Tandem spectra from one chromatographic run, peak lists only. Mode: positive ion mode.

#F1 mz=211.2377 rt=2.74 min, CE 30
105.0338  0.484
110.0087  0.517
123.0803  0.622
128.0191  0.943
133.0867  0.431
147.0499  0.554
149.0598  1.000
165.0607  0.449
173.8510  0.430
184.9025  0.446

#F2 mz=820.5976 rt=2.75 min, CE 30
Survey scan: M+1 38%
60.0618  0.356
87.0726  0.471
89.0602  0.455
108.9436  0.452
159.1251  0.411
302.7874  1.000
431.7390  0.551
619.7490  0.481
683.7521  0.522
701.7025  0.442

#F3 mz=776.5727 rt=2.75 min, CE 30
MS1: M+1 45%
62.0569  0.770
62.0644  0.572
89.0600  0.669
98.9295  0.602
302.7970  1.000

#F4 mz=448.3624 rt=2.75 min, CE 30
56.3062  0.239
57.7683  0.253
61.9879  0.243
80.3230  0.248
144.8094  0.250
214.6721  1.000
233.3283  0.216
302.7954  0.238
329.4631  0.228
444.6006  0.221

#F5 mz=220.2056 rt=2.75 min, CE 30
136.0354  0.069
149.9805  0.071
220.2060  1.000

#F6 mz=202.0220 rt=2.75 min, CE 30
80.9908  0.122
121.8833  0.152
148.8856  0.112
150.1865  0.113
167.1066  0.260
168.0111  0.114
179.0062  1.000
192.7948  0.116
202.0221  0.213

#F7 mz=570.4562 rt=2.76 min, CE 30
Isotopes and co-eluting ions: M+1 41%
62.0236  0.438
89.0601  1.000
133.0860  0.806
178.0859  0.336
328.9908  0.354
334.8151  0.365
365.0073  0.323
409.2615  0.341
459.7122  0.344
507.8177  0.434

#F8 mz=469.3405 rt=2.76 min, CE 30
62.0211  0.661
119.9983  0.464
145.0852  0.460
196.8058  0.469
273.7263  0.566
292.1326  0.519
302.7924  1.000
341.8148  0.570
347.8664  0.514
410.7187  0.490

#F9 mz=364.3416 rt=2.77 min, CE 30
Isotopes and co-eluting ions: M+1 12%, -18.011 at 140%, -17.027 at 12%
54.0673  0.547
62.0228  0.601
80.0236  0.619
120.8571  0.612
204.1450  0.530
302.7797  0.607
302.7973  1.000

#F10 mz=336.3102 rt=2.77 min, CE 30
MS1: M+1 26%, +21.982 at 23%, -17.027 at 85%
62.0179  0.542
83.9351  0.435
89.0600  1.000
177.1111  0.393
192.0126  0.475
262.8777  0.477
302.7938  0.619
307.6736  0.459

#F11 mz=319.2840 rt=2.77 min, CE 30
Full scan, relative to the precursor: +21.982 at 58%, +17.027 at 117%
106.8858  0.288
113.9721  0.335
215.2506  1.000
264.9820  0.338
302.7971  0.425

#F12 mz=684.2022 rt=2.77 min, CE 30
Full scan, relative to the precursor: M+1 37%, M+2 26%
61.9173  0.778
73.9946  0.901
81.0230  0.711
141.9914  0.775
146.9140  0.754
169.8103  1.000
248.1408  0.850
302.7998  0.895
519.4487  0.856

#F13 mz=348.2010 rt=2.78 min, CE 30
65.0720  0.283
84.1200  0.276
113.0597  1.000
183.9006  0.325
212.2227  0.514
212.2426  0.421
262.0497  0.317
264.1623  0.281
302.7855  0.334
333.8982  0.328

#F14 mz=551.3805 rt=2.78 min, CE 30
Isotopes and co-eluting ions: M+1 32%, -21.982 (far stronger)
104.1071  0.437
146.9815  0.172
211.0419  0.244
211.0463  0.183
211.0589  1.000
211.0662  0.273
211.0692  0.253
302.7972  0.271
346.3318  0.144
492.3060  0.695

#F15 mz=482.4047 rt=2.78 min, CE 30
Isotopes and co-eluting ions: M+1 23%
62.8950  0.273
89.0601  0.442
104.9705  0.272
105.0734  0.309
133.0855  0.503
214.9118  0.370
214.9231  1.000
243.9223  0.325
288.0721  0.279
302.7871  0.311

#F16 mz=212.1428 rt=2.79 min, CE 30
61.9949  0.084
62.9246  0.095
89.0601  0.263
104.0356  0.086
133.0858  0.289
145.9051  0.093
195.1226  0.292
202.7612  0.094
212.1429  1.000

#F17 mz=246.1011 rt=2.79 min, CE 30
61.0653  0.744
62.0750  0.892
94.0457  0.811
98.0685  1.000
98.1320  0.760
124.9021  0.941
135.9783  0.916
159.1937  0.837
164.0712  0.923
237.8952  0.919

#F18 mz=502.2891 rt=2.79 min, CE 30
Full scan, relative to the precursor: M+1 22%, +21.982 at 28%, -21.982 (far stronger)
89.0909  0.374
112.1381  0.429
112.8414  0.430
135.0305  0.389
215.1200  0.872
302.7924  0.653
391.1175  0.455
459.2471  1.000

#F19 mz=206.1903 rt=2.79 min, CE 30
107.1161  0.057
188.1070  0.097
194.0945  0.058
195.1427  0.053
201.0209  0.054
206.1899  1.000

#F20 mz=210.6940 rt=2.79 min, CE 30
55.9486  0.518
73.0289  0.539
91.9969  0.549
128.0192  1.000
149.0597  0.827

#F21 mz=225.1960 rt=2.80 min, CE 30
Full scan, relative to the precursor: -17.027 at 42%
51.8940  0.137
76.9314  0.142
82.0702  0.137
100.1124  0.308
157.9035  0.137
225.1956  1.000

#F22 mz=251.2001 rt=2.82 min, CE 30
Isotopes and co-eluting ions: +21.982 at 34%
59.0498  1.000
124.9354  0.311
162.0539  0.275
169.1495  0.328
197.9523  0.319
204.8923  0.374

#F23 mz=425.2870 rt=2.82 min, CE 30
61.9091  0.252
69.9291  0.254
128.8380  0.270
174.8716  0.269
270.7989  0.289
325.2917  0.315
369.7180  0.299
385.9137  0.286
410.7290  0.302
425.2862  1.000

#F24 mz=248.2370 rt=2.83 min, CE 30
62.0750  0.146
63.9461  0.107
194.9719  0.119
248.2368  1.000

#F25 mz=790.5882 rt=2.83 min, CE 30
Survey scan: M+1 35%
57.0266  0.314
61.9909  0.379
63.0745  0.370
89.0601  1.000
133.0857  0.697
254.8260  0.318
442.8788  0.385
540.6577  0.346
598.4600  0.341
658.7120  0.349

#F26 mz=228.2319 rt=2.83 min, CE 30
63.0192  0.139
84.9601  0.192
122.8857  0.150
149.0597  0.226
163.9649  0.358
178.9078  0.145
213.1558  0.551
213.1681  0.253
220.1560  0.141
228.2321  1.000

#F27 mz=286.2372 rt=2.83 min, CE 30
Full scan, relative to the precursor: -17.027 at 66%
87.0573  0.819
89.8970  0.815
98.9782  0.844
117.8400  0.833
135.9809  1.000
186.0350  1.000
189.8721  0.855
201.9868  0.955
212.9580  0.953

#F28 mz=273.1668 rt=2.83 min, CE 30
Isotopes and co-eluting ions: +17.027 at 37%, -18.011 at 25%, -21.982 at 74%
55.9086  0.158
88.0202  0.162
88.0236  0.187
145.0927  0.178
154.8010  0.165
195.9457  0.144
204.1650  0.156
250.9959  0.182
255.1740  0.226
273.1667  1.000

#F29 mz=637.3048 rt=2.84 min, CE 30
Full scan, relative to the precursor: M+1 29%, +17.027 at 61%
88.8757  0.255
286.1452  0.240
302.7925  1.000
337.0235  0.301
393.0851  0.346
424.1136  0.281
525.1767  0.669
581.2432  0.760
591.2361  0.274
607.5582  0.265

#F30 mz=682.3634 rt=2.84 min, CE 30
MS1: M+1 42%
165.7917  1.000
200.1807  0.778
267.9290  0.832
413.1602  0.932
413.9336  0.789
417.3413  0.910
655.8419  0.863
670.0621  0.993

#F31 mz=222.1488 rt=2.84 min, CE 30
55.8955  0.225
87.1153  0.260
124.1414  0.210
149.0594  0.252
213.9852  0.239
222.1485  1.000

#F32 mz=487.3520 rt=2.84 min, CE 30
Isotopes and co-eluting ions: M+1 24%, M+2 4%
57.0641  0.098
61.9940  0.140
62.0606  0.197
91.0708  0.101
144.8922  0.096
214.1330  0.417
315.3384  0.149
346.3322  1.000
424.0467  0.126
436.8430  0.109

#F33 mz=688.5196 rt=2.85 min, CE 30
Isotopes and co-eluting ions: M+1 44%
62.0581  0.148
89.0600  0.297
133.0857  0.253
167.8480  0.133
211.2411  0.174
211.2505  1.000
302.7944  0.184
328.9265  0.124
518.0638  0.126
633.3265  0.135

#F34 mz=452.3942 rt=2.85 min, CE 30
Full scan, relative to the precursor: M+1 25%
79.0360  0.538
89.0600  0.851
108.0596  0.525
118.1021  0.485
133.0858  1.000
173.8247  0.547
242.0517  0.511
302.7969  0.626
341.3394  0.510
358.0940  0.532

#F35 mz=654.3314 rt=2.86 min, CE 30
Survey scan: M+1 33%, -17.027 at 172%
57.9726  0.196
60.9095  0.201
239.0137  0.200
251.7573  0.204
276.0630  0.207
302.7917  1.000
414.9745  0.222
546.1414  0.198
581.2417  0.408
594.2678  0.213

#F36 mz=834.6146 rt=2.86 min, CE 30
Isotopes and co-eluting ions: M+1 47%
62.0484  0.363
89.0599  0.441
116.0306  0.375
196.7850  0.349
302.7910  1.000
359.2775  0.354
378.2660  0.352
414.0317  0.354
650.9510  0.361
733.3287  0.432

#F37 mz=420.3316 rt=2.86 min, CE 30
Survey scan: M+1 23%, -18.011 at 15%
94.0976  0.257
116.8587  0.246
116.8840  0.243
146.0989  0.225
171.1375  1.000
197.1310  0.230
260.2287  0.239
287.3279  0.234
300.7014  0.265
302.7849  0.281

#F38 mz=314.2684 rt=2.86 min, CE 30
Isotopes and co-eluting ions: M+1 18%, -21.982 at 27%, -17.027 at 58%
52.5278  0.289
56.8306  0.339
57.1503  0.297
76.3967  0.302
82.1904  0.302
90.6402  0.290
214.6306  1.000
276.0916  0.289
291.4979  0.309
302.7966  0.378

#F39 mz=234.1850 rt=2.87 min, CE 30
62.0358  0.091
177.0130  0.075
211.8887  0.624
216.9172  0.084
234.1849  1.000

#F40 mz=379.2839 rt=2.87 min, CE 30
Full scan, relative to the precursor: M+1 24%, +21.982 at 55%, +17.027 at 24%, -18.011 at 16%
60.9992  0.670
62.0754  1.000
69.9306  0.646
72.9245  0.651
78.8817  0.560
94.8927  0.595
302.7945  0.970
308.8983  0.787

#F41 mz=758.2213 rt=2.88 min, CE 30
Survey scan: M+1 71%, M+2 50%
62.0354  0.211
89.0598  0.127
89.9810  0.127
130.9230  0.125
148.9874  0.123
211.9234  1.000
275.0571  0.126
302.7867  0.192
310.7411  0.149
548.1245  0.131

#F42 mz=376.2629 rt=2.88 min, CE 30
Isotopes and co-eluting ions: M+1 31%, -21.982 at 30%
78.9128  0.131
81.0133  0.135
210.8641  0.137
214.8227  0.357
214.8356  0.223
270.2228  0.131
334.9037  0.142
371.0492  0.140
373.1569  0.138
376.2627  1.000

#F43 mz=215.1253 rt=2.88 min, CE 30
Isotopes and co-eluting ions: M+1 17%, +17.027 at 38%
51.9143  0.129
63.0179  0.123
94.0449  0.159
126.9161  0.133
136.9498  0.151
193.1776  0.129
198.9924  0.150
206.7852  0.130
215.1252  1.000

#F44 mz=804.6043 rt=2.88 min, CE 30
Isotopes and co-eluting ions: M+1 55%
89.0599  0.518
223.1101  0.411
240.1743  0.419
248.2306  0.415
302.7839  1.000
302.8037  0.773
436.3434  0.500
538.2985  0.480
630.9078  0.503
701.6639  0.557

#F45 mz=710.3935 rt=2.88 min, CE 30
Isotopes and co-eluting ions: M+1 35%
61.9911  0.734
74.0968  1.000
79.9548  0.658
95.0383  0.621
149.8195  0.728
246.0158  0.589
302.7905  0.900
387.1580  0.738
412.8108  0.768

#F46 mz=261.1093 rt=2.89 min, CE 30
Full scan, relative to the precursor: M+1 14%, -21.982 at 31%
65.9775  0.974
158.8987  0.931
210.8842  0.882
261.1102  1.000

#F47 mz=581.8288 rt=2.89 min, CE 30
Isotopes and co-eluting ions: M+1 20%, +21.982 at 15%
88.0656  0.362
214.9185  1.000
226.7687  0.327
331.7165  0.365
437.2048  0.342
444.1741  0.329

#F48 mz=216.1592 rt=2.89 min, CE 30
62.0756  0.787
82.9851  0.585
89.9234  0.615
130.9336  0.478
156.1021  0.600
181.1216  0.860
193.0217  1.000
199.0961  0.642
209.1049  0.529

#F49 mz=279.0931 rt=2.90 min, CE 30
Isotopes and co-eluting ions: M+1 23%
55.9612  0.053
105.9182  0.058
116.9977  0.056
144.9240  0.051
149.0228  0.093
173.1427  0.051
199.2348  0.055
279.0928  1.000

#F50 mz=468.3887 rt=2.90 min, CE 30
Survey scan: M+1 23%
78.0917  0.724
89.0601  1.000
174.2114  0.761
183.7820  0.703
239.0909  0.637

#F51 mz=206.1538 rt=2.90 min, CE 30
62.0660  0.076
95.0248  0.057
114.9567  0.050
180.2193  0.052
188.1067  0.057
203.0654  0.054
203.0760  0.050
206.1536  1.000

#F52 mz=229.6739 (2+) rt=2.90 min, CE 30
101.5956  0.129
153.4613  0.125
158.0671  0.124
214.6332  0.453
227.2223  0.127
229.6735  1.000
300.5592  0.125
301.5750  0.153
302.7917  0.260
335.2333  0.137

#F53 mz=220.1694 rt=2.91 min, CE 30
61.9938  0.094
214.1578  0.305
220.1691  1.000

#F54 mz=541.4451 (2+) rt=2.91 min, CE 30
80.2526  0.290
86.3487  0.306
87.0356  0.302
89.0600  0.420
89.1111  0.268
214.6289  1.000
225.6599  0.295
250.5227  0.275
302.7993  0.280
804.2838  0.324

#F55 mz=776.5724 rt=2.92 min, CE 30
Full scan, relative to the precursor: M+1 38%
89.0600  0.495
94.0432  0.425
96.8812  0.351
133.0855  0.562
302.7899  1.000
343.6975  0.415
396.8183  0.420
426.2679  0.423
438.8975  0.500

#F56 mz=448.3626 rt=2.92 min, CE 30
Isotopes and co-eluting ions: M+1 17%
105.8674  0.856
171.9517  1.000
196.2395  0.806
350.8287  0.819
380.0346  0.804
444.7634  0.968

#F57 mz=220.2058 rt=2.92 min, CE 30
89.9631  0.093
98.0538  0.068
151.1924  0.072
185.1483  0.083
220.2053  1.000

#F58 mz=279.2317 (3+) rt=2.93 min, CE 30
128.0759  0.384
149.0231  0.622
214.6234  0.719
214.6341  1.000
268.8036  0.382
275.9655  0.392
279.2296  0.430
374.5660  0.410
772.1113  0.450
833.1292  0.384

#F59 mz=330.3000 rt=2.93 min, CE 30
96.9266  0.182
115.0900  0.174
161.1417  0.198
190.9267  0.185
212.8871  1.000
245.1044  0.197
302.7891  0.306

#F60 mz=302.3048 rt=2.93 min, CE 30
55.0188  0.208
60.9348  0.227
101.0159  0.208
103.0056  0.226
105.8859  0.253
144.0977  0.222
188.1299  0.226
202.1839  0.235
302.3045  1.000

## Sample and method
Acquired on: Thermo Q Exactive HF-X Orbitrap
Run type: pooled QC
Method: data-dependent MS2, positive mode
Sample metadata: chromatography: Reversed phase; Thermo Accucore C30 (150 x 2.1mm,2.6um); material: Hep3B Cells
Study: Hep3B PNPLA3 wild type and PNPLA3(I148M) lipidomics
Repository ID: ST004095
